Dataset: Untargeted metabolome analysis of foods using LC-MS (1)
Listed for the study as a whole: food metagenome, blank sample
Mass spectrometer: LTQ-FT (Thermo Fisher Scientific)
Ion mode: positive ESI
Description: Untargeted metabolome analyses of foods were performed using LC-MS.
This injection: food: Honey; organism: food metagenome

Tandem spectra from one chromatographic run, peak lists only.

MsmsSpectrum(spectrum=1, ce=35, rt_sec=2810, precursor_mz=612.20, peaks={
    311.236: 39,
    376.349: 21,
    412.311: 28,
    447.121: 37,
    449.699: 27,
    450.319: 25,
    466.206: 100,
    477.400: 28,
    564.230: 30,
    565.680: 48,
    568.462: 39,
    570.607: 35,
    575.496: 65,
    594.444: 21
})

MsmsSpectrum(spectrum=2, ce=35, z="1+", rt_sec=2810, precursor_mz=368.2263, peaks={
    145.157: 6,
    171.040: 7,
    207.151: 37,
    247.168: 41,
    278.340: 34,
    308.261: 29,
    309.216: 5,
    322.202: 27,
    323.201: 14,
    327.198: 5,
    333.040: 30,
    339.928: 23,
    351.258: 100,
    359.035: 14
})

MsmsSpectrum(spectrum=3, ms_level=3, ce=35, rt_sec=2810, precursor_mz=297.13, peaks={
    224.938: 100
})

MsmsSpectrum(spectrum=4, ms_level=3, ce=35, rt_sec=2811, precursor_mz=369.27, peaks={
    259.047: 33,
    277.405: 35,
    306.904: 11,
    321.155: 17,
    351.190: 100
})

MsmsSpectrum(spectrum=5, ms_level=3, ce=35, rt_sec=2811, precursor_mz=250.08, peaks={
    206.005: 100
})

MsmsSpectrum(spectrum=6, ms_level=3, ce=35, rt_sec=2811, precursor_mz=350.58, peaks={
    134.893: 20,
    160.355: 39,
    264.497: 39,
    306.274: 35,
    332.195: 49,
    333.280: 100
})

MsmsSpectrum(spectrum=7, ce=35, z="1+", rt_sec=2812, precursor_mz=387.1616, peaks={
    194.009: 5,
    225.072: 20,
    267.169: 11,
    297.223: 100,
    327.221: 21,
    341.323: 6,
    357.292: 7,
    369.132: 64
})

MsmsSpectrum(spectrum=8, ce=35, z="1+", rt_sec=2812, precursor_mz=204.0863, peaks={
    95.894: 15,
    113.964: 65,
    126.028: 23,
    137.970: 36,
    144.102: 10,
    149.989: 7,
    155.997: 47,
    167.947: 100,
    185.998: 26
})

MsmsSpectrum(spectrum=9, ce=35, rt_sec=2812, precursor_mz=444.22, peaks={
    318.271: 17,
    329.320: 29,
    332.152: 26,
    342.061: 36,
    348.282: 19,
    354.161: 31,
    370.305: 38,
    391.202: 24,
    398.412: 100,
    402.194: 36,
    408.495: 99,
    409.288: 46,
    421.148: 19,
    427.430: 37
})

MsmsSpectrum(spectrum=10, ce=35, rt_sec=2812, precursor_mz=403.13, peaks={
    152.919: 10,
    186.150: 23,
    199.184: 9,
    202.825: 12,
    241.080: 31,
    244.293: 36,
    269.069: 29,
    283.318: 28,
    321.160: 27,
    357.361: 22,
    367.154: 75,
    372.818: 12,
    385.156: 100,
    386.017: 12
})

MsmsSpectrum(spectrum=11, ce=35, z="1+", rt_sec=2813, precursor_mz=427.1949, peaks={
    221.758: 10,
    264.085: 17,
    269.202: 29,
    318.390: 16,
    334.943: 30,
    337.725: 19,
    347.077: 15,
    378.429: 15,
    380.869: 49,
    409.254: 100
})

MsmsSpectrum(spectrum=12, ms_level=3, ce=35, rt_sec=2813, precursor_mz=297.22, peaks={
    225.033: 100
})

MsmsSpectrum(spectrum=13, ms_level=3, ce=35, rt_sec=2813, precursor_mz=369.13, peaks={
    225.084: 54,
    309.094: 46,
    340.575: 53,
    351.043: 100
})

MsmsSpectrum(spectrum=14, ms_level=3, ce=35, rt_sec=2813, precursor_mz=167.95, peaks={
    109.011: 8,
    110.088: 81,
    125.850: 100,
    126.968: 35,
    150.020: 60
})

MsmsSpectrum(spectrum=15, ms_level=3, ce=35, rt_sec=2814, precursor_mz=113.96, peaks={
    95.956: 100
})

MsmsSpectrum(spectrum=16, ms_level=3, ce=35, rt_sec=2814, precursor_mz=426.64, peaks={
    328.072: 20,
    340.708: 34,
    352.503: 100,
    354.109: 18,
    381.262: 66,
    398.374: 64,
    408.578: 47,
    409.272: 66
})

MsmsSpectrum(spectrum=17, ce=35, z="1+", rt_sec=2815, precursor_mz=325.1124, peaks={
    127.000: 7,
    144.987: 13,
    162.916: 16,
    252.983: 13,
    258.913: 19,
    268.204: 69,
    269.308: 54,
    270.931: 23,
    289.117: 100,
    307.085: 31
})

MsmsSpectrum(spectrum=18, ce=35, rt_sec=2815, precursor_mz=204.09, peaks={
    95.951: 19,
    114.021: 78,
    126.038: 27,
    137.963: 34,
    143.874: 12,
    149.967: 7,
    156.021: 14,
    168.038: 100,
    185.951: 35
})

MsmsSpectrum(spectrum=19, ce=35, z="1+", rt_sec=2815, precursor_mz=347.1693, peaks={
    127.160: 23,
    184.998: 46,
    185.985: 31,
    203.179: 30,
    204.068: 43,
    259.304: 11,
    276.076: 9,
    287.306: 13,
    294.047: 32,
    302.162: 32,
    312.142: 28,
    313.010: 15,
    330.014: 100,
    331.393: 16
})

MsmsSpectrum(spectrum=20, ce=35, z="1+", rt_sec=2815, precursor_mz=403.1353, peaks={
    223.102: 68,
    283.147: 84,
    314.251: 100,
    367.224: 54,
    368.400: 35,
    375.194: 14,
    385.183: 20
})

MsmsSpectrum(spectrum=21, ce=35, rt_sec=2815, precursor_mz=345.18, peaks={
    272.279: 12,
    328.273: 100
})

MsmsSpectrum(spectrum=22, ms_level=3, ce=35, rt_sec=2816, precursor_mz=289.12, peaks={
    253.205: 100,
    271.158: 36
})

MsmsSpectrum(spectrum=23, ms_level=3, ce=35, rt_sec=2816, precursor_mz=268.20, peaks={
    212.102: 100,
    213.005: 4,
    252.396: 4
})

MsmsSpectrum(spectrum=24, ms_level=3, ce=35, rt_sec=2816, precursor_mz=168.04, peaks={
    110.057: 98,
    121.992: 25,
    126.047: 64,
    127.040: 36,
    138.164: 39,
    149.970: 100
})

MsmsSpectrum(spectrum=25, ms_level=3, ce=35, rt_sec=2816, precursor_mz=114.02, peaks={
    71.963: 4,
    95.884: 100
})

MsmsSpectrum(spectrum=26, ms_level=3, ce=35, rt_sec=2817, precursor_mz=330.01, peaks={
    294.152: 62,
    312.273: 100
})

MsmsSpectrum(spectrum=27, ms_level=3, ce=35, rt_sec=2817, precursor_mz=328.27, peaks={
    180.137: 59,
    196.119: 9,
    245.961: 5,
    250.012: 5,
    264.204: 58,
    266.322: 18,
    268.247: 9,
    274.220: 7,
    282.231: 22,
    284.362: 13,
    292.129: 50,
    300.205: 4,
    310.214: 100
})

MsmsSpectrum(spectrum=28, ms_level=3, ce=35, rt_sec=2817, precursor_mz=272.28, peaks={
    131.970: 5,
    144.034: 100,
    171.926: 6,
    236.555: 14,
    254.300: 36
})

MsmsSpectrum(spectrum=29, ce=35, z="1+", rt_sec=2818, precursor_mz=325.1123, peaks={
    127.062: 4,
    145.052: 8,
    162.922: 12,
    216.978: 4,
    224.774: 5,
    253.093: 7,
    268.261: 26,
    269.142: 15,
    270.938: 22,
    279.046: 5,
    288.361: 17,
    289.038: 100,
    307.295: 25
})

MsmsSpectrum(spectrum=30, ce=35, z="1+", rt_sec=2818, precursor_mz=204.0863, peaks={
    95.954: 15,
    113.888: 54,
    125.943: 28,
    137.922: 33,
    143.891: 14,
    149.972: 9,
    156.025: 30,
    167.969: 100,
    186.070: 47
})

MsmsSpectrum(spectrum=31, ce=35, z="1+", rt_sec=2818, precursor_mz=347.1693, peaks={
    127.115: 19,
    135.903: 7,
    185.131: 11,
    185.997: 33,
    203.030: 24,
    203.930: 40,
    248.140: 11,
    267.303: 8,
    282.081: 17,
    294.147: 58,
    299.145: 14,
    312.056: 39,
    330.194: 100,
    331.220: 21
})

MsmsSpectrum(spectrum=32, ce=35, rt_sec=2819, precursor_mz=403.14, peaks={
    248.296: 6,
    273.034: 5,
    313.379: 13,
    324.174: 12,
    328.993: 10,
    331.081: 19,
    366.909: 13,
    368.190: 7,
    380.110: 13,
    385.092: 100
})

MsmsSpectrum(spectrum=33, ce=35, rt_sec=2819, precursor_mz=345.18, peaks={
    272.338: 8,
    326.973: 4,
    328.175: 100
})

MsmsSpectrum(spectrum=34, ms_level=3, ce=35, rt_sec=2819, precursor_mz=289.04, peaks={
    128.923: 87,
    135.243: 83,
    137.060: 68,
    253.146: 100,
    271.312: 29
})

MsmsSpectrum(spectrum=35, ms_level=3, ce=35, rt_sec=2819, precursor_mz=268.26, peaks={
    212.156: 100,
    213.187: 17
})

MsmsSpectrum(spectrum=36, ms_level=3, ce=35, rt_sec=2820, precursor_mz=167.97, peaks={
    93.877: 4,
    110.005: 47,
    126.032: 42,
    138.037: 7,
    149.950: 100
})

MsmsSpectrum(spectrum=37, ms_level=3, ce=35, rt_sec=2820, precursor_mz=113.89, peaks={
    95.949: 100
})

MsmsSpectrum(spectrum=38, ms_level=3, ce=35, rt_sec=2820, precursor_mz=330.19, peaks={
    185.149: 48,
    186.012: 64,
    201.159: 43,
    264.354: 31,
    266.248: 20,
    293.953: 44,
    311.029: 21,
    311.996: 100
})

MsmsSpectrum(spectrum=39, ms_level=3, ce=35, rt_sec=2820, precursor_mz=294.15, peaks={
    177.933: 6,
    203.466: 8,
    204.137: 12,
    229.385: 12,
    248.204: 66,
    266.345: 14,
    276.088: 100
})

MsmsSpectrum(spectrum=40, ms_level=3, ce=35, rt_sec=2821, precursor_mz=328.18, peaks={
    130.068: 5,
    180.147: 53,
    195.913: 8,
    216.072: 12,
    225.943: 5,
    264.180: 71,
    266.286: 26,
    268.086: 11,
    282.164: 44,
    284.307: 19,
    292.155: 78,
    300.050: 18,
    310.279: 100
})

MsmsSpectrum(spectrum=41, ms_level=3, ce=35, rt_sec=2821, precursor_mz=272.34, peaks={
    144.040: 100
})

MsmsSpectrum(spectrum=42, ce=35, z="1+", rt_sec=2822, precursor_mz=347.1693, peaks={
    127.006: 28,
    185.009: 72,
    202.961: 65,
    263.104: 14,
    280.863: 64,
    293.063: 60,
    310.965: 66,
    329.156: 100
})

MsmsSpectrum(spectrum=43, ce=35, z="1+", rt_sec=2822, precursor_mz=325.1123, peaks={
    162.852: 16,
    253.069: 7,
    259.071: 12,
    268.158: 76,
    269.147: 41,
    271.048: 26,
    288.940: 100,
    306.998: 16
})

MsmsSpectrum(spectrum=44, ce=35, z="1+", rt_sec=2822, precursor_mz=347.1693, peaks={
    168.138: 9,
    185.062: 32,
    186.145: 24,
    203.107: 22,
    204.235: 4,
    281.878: 100,
    294.067: 42,
    312.170: 54,
    330.203: 54,
    331.083: 19
})

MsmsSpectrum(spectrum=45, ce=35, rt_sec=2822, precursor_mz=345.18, peaks={
    272.302: 8,
    328.235: 100
})

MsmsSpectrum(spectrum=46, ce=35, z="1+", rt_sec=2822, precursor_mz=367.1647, peaks={
    130.962: 11,
    143.996: 7,
    163.058: 30,
    204.940: 10,
    217.099: 75,
    306.212: 5,
    307.152: 10,
    323.121: 14,
    349.186: 11,
    350.236: 100
})

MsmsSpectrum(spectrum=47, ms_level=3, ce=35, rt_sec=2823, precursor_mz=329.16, peaks={
    108.968: 8,
    126.934: 29,
    185.081: 69,
    293.229: 17,
    311.256: 100
})

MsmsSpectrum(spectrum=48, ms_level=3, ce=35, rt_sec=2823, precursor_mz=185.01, peaks={
    120.868: 9,
    130.993: 14,
    139.042: 100,
    149.180: 9,
    157.202: 12,
    166.981: 7
})

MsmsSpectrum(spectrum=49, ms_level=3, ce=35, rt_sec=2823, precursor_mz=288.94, peaks={
    155.178: 33,
    225.140: 47,
    243.160: 100
})

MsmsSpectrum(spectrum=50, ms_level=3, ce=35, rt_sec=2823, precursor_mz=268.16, peaks={
    161.293: 4,
    175.373: 4,
    212.137: 100,
    252.110: 10
})

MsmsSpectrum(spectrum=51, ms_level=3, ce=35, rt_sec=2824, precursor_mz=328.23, peaks={
    130.048: 5,
    180.137: 52,
    194.039: 8,
    196.043: 10,
    208.786: 5,
    248.316: 5,
    250.363: 8,
    264.187: 48,
    266.182: 18,
    268.135: 7,
    282.346: 19,
    284.312: 13,
    292.273: 80,
    310.309: 100
})

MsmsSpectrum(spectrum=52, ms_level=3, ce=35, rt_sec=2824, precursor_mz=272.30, peaks={
    131.919: 36,
    144.204: 100,
    155.907: 7,
    171.973: 52,
    197.059: 5,
    226.130: 16,
    254.179: 35
})

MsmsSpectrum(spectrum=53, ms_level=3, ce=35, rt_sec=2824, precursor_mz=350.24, peaks={
    130.141: 31,
    154.028: 26,
    156.036: 42,
    163.134: 25,
    200.020: 44,
    208.164: 18,
    214.133: 18,
    215.085: 13,
    226.168: 32,
    233.107: 40,
    290.181: 100,
    304.519: 8,
    306.324: 18,
    332.046: 32
})

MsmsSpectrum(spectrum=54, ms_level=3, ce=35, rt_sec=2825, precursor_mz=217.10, peaks={
    144.125: 100,
    171.027: 17,
    172.951: 23
})

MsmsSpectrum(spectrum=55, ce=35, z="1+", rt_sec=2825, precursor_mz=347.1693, peaks={
    126.997: 31,
    184.978: 89,
    202.941: 93,
    263.091: 20,
    280.814: 70,
    293.182: 67,
    311.122: 56,
    329.200: 100
})

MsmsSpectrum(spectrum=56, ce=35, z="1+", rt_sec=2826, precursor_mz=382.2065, peaks={
    347.161: 100,
    364.158: 5
})

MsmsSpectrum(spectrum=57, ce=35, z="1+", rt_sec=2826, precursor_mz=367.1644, peaks={
    130.995: 30,
    144.160: 28,
    162.987: 50,
    202.058: 9,
    205.099: 12,
    217.087: 87,
    273.318: 14,
    323.250: 16,
    349.233: 64,
    350.268: 100
})

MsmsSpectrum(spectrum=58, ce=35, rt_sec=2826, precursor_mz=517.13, peaks={
    181.003: 8,
    223.081: 7,
    315.260: 6,
    337.134: 11,
    408.853: 14,
    435.439: 13,
    458.377: 13,
    464.288: 9,
    479.340: 29,
    487.489: 15,
    498.443: 23,
    499.343: 100,
    508.264: 31
})

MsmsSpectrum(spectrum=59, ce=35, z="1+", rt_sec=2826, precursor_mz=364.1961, peaks={
    167.103: 5,
    185.193: 5,
    264.130: 5,
    305.307: 10,
    310.917: 24,
    329.167: 100,
    346.059: 14
})

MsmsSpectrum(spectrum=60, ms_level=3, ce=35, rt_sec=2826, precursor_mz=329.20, peaks={
    108.754: 13,
    127.149: 42,
    167.105: 22,
    184.978: 100,
    201.485: 21,
    203.058: 10,
    215.247: 12,
    243.169: 28,
    263.100: 8,
    270.318: 9,
    275.158: 7,
    285.282: 8,
    293.264: 41,
    311.222: 80
})

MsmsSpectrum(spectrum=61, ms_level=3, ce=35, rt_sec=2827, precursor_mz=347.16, peaks={
    108.956: 13,
    126.884: 76,
    185.201: 77,
    202.911: 100,
    216.814: 10,
    263.022: 4,
    279.645: 18,
    280.703: 78,
    293.144: 71,
    311.119: 74,
    329.169: 89
})

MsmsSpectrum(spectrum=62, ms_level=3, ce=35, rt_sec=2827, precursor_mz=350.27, peaks={
    129.924: 25,
    131.027: 14,
    136.970: 14,
    156.181: 33,
    161.254: 14,
    163.006: 45,
    169.935: 8,
    200.074: 44,
    207.885: 9,
    226.114: 23,
    278.337: 11,
    290.221: 100,
    304.170: 18,
    332.411: 20
})

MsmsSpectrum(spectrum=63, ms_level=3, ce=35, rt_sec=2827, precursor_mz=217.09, peaks={
    144.106: 100,
    171.134: 40,
    173.046: 36
})

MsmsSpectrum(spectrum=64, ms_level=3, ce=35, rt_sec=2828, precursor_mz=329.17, peaks={
    97.063: 13,
    108.959: 12,
    120.933: 31,
    126.928: 25,
    145.090: 31,
    167.105: 100,
    185.019: 66,
    229.118: 12,
    275.167: 61,
    292.705: 22,
    293.364: 29,
    311.211: 79
})

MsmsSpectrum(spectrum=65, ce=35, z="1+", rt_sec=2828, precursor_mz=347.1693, peaks={
    126.987: 26,
    185.014: 95,
    202.965: 100,
    263.103: 15,
    275.181: 11,
    280.987: 52,
    293.108: 64,
    311.199: 63,
    329.180: 91
})

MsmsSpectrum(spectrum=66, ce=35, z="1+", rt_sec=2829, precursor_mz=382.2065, peaks={
    347.144: 100,
    364.337: 6
})

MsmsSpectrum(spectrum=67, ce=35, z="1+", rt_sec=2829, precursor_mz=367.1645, peaks={
    131.013: 6,
    163.040: 33,
    201.186: 5,
    202.221: 8,
    205.072: 8,
    217.171: 59,
    280.106: 5,
    306.279: 5,
    323.207: 16,
    350.333: 100
})

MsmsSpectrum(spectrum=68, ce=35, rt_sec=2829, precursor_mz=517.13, peaks={
    213.237: 5,
    334.257: 18,
    355.237: 23,
    362.395: 8,
    396.448: 17,
    439.283: 12,
    456.963: 5,
    469.234: 14,
    499.278: 100,
    508.364: 16
})

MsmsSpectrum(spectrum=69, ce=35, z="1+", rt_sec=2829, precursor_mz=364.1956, peaks={
    311.050: 36,
    329.083: 100
})

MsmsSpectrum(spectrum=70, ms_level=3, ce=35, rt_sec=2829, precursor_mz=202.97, peaks={
    144.649: 100,
    184.944: 96
})

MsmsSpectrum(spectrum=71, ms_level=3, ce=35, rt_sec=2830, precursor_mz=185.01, peaks={
    121.132: 39,
    138.965: 100,
    149.139: 41,
    166.629: 36,
    167.314: 15
})

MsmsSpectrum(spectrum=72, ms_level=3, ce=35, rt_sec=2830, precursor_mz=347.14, peaks={
    126.966: 70,
    139.159: 7,
    144.605: 11,
    185.065: 99,
    203.178: 77,
    263.010: 20,
    275.265: 12,
    280.778: 60,
    292.954: 58,
    311.015: 65,
    329.244: 100
})

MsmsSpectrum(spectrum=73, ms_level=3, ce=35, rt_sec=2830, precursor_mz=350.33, peaks={
    155.947: 16,
    163.198: 9,
    200.328: 27,
    213.951: 22,
    225.916: 8,
    290.207: 100,
    304.391: 19
})

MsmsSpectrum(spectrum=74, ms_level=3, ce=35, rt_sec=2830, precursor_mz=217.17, peaks={
    144.061: 100,
    144.937: 5,
    171.097: 26,
    172.997: 39,
    188.134: 12
})

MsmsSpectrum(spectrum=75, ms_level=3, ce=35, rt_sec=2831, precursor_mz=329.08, peaks={
    96.787: 13,
    127.028: 42,
    149.086: 42,
    166.158: 25,
    167.037: 92,
    184.921: 80,
    220.109: 57,
    275.437: 29,
    311.301: 100,
    326.117: 13
})

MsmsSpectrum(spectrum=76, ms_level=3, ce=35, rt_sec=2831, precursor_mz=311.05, peaks={
    121.046: 6,
    151.217: 28,
    166.787: 100,
    293.317: 66
})

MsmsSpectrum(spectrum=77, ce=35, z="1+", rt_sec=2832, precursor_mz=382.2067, peaks={
    292.227: 5,
    347.070: 100,
    364.179: 6,
    373.145: 5
})

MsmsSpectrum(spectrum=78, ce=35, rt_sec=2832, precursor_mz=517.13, peaks={
    261.215: 18,
    355.108: 37,
    365.378: 19,
    445.688: 15,
    473.336: 24,
    499.229: 100,
    502.281: 30,
    508.025: 17
})

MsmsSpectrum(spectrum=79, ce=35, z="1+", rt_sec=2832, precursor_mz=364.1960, peaks={
    310.947: 37,
    329.212: 100,
    346.066: 11
})

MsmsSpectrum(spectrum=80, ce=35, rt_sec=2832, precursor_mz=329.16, peaks={
    109.054: 4,
    120.971: 4,
    127.011: 4,
    144.951: 6,
    165.215: 5,
    166.990: 39,
    184.862: 26,
    239.212: 4,
    251.067: 6,
    252.924: 5,
    293.160: 12,
    311.105: 100
})

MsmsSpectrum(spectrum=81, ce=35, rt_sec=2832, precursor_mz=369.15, peaks={
    154.882: 23,
    185.174: 15,
    207.127: 62,
    220.115: 10,
    271.219: 5,
    279.175: 39,
    309.194: 100,
    325.372: 26,
    328.122: 11,
    333.239: 9,
    337.190: 7,
    348.839: 13,
    351.297: 92,
    352.235: 16
})

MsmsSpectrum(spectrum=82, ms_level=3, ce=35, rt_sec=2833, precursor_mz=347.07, peaks={
    127.042: 25,
    185.094: 100,
    203.020: 13,
    246.456: 4,
    280.994: 76,
    293.213: 62,
    310.843: 63,
    329.214: 55
})

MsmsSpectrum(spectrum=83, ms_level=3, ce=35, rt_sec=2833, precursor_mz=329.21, peaks={
    106.704: 7,
    108.864: 5,
    144.998: 21,
    165.212: 9,
    166.926: 100,
    184.983: 39,
    213.901: 23,
    261.987: 15,
    262.930: 5,
    274.844: 6,
    293.312: 7,
    309.786: 9,
    311.258: 86
})

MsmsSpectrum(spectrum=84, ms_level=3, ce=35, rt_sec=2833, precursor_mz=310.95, peaks={
    110.996: 85,
    167.107: 61,
    181.875: 100
})

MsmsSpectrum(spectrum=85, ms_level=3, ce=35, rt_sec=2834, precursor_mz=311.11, peaks={
    106.916: 12,
    108.975: 12,
    110.978: 22,
    120.998: 80,
    136.877: 26,
    138.043: 11,
    151.082: 17,
    167.034: 33,
    193.273: 22,
    248.996: 20,
    267.225: 41,
    274.955: 15,
    284.202: 19,
    293.151: 100
})

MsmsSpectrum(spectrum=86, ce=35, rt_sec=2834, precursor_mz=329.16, peaks={
    108.971: 11,
    144.965: 5,
    149.050: 8,
    166.941: 53,
    185.027: 12,
    283.291: 5,
    293.096: 13,
    311.194: 100,
    312.273: 7
})

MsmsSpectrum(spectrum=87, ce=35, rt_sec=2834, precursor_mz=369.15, peaks={
    184.913: 7,
    207.035: 66,
    216.190: 4,
    249.165: 9,
    273.109: 19,
    279.303: 35,
    309.260: 100,
    315.184: 7,
    327.220: 15,
    333.183: 18,
    351.249: 98,
    352.404: 10,
    354.918: 8
})

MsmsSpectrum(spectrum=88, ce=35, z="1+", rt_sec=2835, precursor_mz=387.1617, peaks={
    266.136: 6,
    267.135: 8,
    282.319: 13,
    297.162: 100,
    323.147: 13,
    327.123: 14,
    341.232: 56,
    351.272: 9,
    357.130: 8,
    369.261: 80
})

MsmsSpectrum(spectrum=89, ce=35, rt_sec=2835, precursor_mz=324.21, peaks={
    212.178: 4,
    268.142: 100
})

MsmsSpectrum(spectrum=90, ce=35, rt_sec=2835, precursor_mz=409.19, peaks={
    203.179: 13,
    205.130: 11,
    229.933: 8,
    247.190: 27,
    264.904: 23,
    329.099: 4,
    349.154: 4,
    363.250: 7,
    365.320: 5,
    373.191: 24,
    389.185: 5,
    391.119: 100,
    392.121: 12,
    399.419: 7
})

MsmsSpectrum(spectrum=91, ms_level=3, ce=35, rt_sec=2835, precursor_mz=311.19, peaks={
    106.569: 9,
    122.959: 19,
    167.093: 100,
    209.253: 33,
    253.248: 32,
    267.242: 25,
    293.204: 56
})
